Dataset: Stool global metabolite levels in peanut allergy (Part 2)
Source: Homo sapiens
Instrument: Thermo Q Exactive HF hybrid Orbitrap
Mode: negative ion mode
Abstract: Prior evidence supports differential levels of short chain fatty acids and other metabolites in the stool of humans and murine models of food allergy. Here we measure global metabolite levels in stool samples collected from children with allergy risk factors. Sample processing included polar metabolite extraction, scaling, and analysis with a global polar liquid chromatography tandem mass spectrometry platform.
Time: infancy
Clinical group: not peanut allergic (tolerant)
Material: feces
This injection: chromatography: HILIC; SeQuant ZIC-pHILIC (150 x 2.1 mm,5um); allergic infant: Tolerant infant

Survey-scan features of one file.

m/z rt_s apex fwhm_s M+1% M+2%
307.1513 864 4.0e5 17 9 -
168.9807 867 2.9e5 12 1 3
210.1245 876 1.6e6 34 8 -
369.0677 881 1.1e6 15 8 1
224.1402 883 6.5e5 28 7 -
259.0129 892 4.7e5 13 4 1
88.9870 894 1.3e6 18 1 -
96.9590 899 1.0e7 14 - -
138.9697 899 2.9e6 9 1 -
194.9270 899 1.1e6 8 - -
98.9548 899 4.0e5 10 - -
118.9410 900 6.5e5 16 - -
216.9091 900 3.3e5 11 - -
191.0192 901 1.6e6 8 3 -
175.0242 920 9.3e6 15 6 1
157.0136 921 4.6e5 13 3 -
129.1024 947 3.5e5 21 2 -
131.0816 1053 7.8e5 23 - -
143.1071 1082 2.8e5 790 4 -
241.1305 1089 4.1e5 25 7 -
317.1467 1101 3.4e5 34 - -
264.1467 1110 6.1e5 34 9 -
146.9652 1158 4.6e5 158 - -
145.0974 1159 3.1e6 23 4 -
173.1038 1221 9.4e5 25 4 -
183.1121 1226 5.9e5 24 - -
74.9927 1424 3.6e5 604 - -
74.9926 1428 3.7e5 13 - -
74.9927 1487 3.4e5 69 - -
184.9674 1577 8.8e5 33 - -
162.9593 1577 8.1e5 33 1 -
228.9316 1577 5.9e5 77 2 2
156.9425 1577 2.6e5 112 - -
100.9845 1579 6.4e6 86 - -
144.9745 1579 3.3e6 84 - -
166.9566 1579 1.8e6 34 - -
122.9665 1579 1.4e6 34 0 -
188.9388 1579 1.2e6 38 - -
80.0107 1579 3.3e5 34 - -
400.8676 1583 3.5e5 48 - -
294.9035 1583 3.2e5 95 - -
94.9919 1622 5.6e5 253 - -
93.0335 1624 5.0e5 937 - -
74.9927 1628 3.2e5 148 8 -
182.9307 1662 1.3e6 42 - -
220.8869 1662 1.3e6 29 1 10
95.9846 1663 3.1e6 31 1 3
160.9486 1665 1.5e7 31 - -
116.9585 1665 1.4e7 32 0 6
198.9048 1665 5.2e6 24 1 10
139.9746 1665 5.1e6 31 2 5
236.8610 1665 3.4e6 22 2 15
72.9686 1665 2.0e6 21 - -
154.9147 1665 1.8e6 23 1 9
260.9057 1665 1.6e6 22 3 8
162.9468 1665 9.7e5 29 - -
138.9406 1665 9.0e5 41 - -
298.8615 1665 6.3e5 22 3 19
336.8174 1665 6.1e5 19 5 21
216.9154 1665 3.9e5 23 - -
172.9165 1674 2.9e5 40 - -
